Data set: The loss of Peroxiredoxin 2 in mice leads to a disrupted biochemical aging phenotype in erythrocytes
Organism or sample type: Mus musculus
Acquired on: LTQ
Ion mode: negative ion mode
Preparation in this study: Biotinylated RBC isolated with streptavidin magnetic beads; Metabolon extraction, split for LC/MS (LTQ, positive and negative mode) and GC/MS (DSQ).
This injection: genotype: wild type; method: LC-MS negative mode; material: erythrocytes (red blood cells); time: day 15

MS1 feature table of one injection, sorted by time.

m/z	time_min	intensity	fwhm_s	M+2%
355.1	4.09	1.4e3	5	-
321.6	4.09	1.3e3	3	-
664.6	4.10	1.9e3	4	-
296.4	4.10	1.8e3	2	-
476.8	4.10	1.4e3	5	-
308.5	4.10	1.3e3	6	-
328.7	4.10	4.7e3	18	-
398.7	4.10	2.4e3	4	-
544.7	4.10	2.0e3	3	-
442.8	4.10	2.0e3	2	-
392.8	4.10	1.9e3	4	-
386.3	4.10	1.6e3	2	-
436.7	4.10	1.6e3	3	-
396.9	4.10	1.6e3	4	-
374.6	4.10	1.3e3	4	-
482.9	4.10	1.3e3	5	-
329.7	4.11	3.3e3	13	-
142.3	4.11	2.6e3	8	-
416.7	4.11	1.9e3	6	-
468.6	4.11	1.4e3	3	-
419.6	4.11	1.3e3	5	-
331.3	4.12	2.1e3	3	-
291.2	4.12	1.8e3	8	-
590.9	4.12	1.7e3	4	-
500.4	4.12	1.3e3	5	-
280.4	4.13	3.5e3	2	-
434.3	4.13	1.8e3	4	-
340.4	4.13	1.6e3	12	-
470.0	4.13	1.5e3	2	-
475.8	4.13	1.4e3	4	-
335.6	4.13	1.4e3	7	-
539.3	4.13	1.3e3	2	-
325.4	4.13	2.1e3	7	-
461.4	4.13	1.3e3	4	-
314.8	4.14	4.7e3	3	-
630.3	4.14	2.0e3	4	-
343.3	4.14	1.8e3	4	-
612.8	4.14	1.4e3	4	-
414.5	4.14	1.4e3	4	-
395.3	4.15	1.6e3	6	-
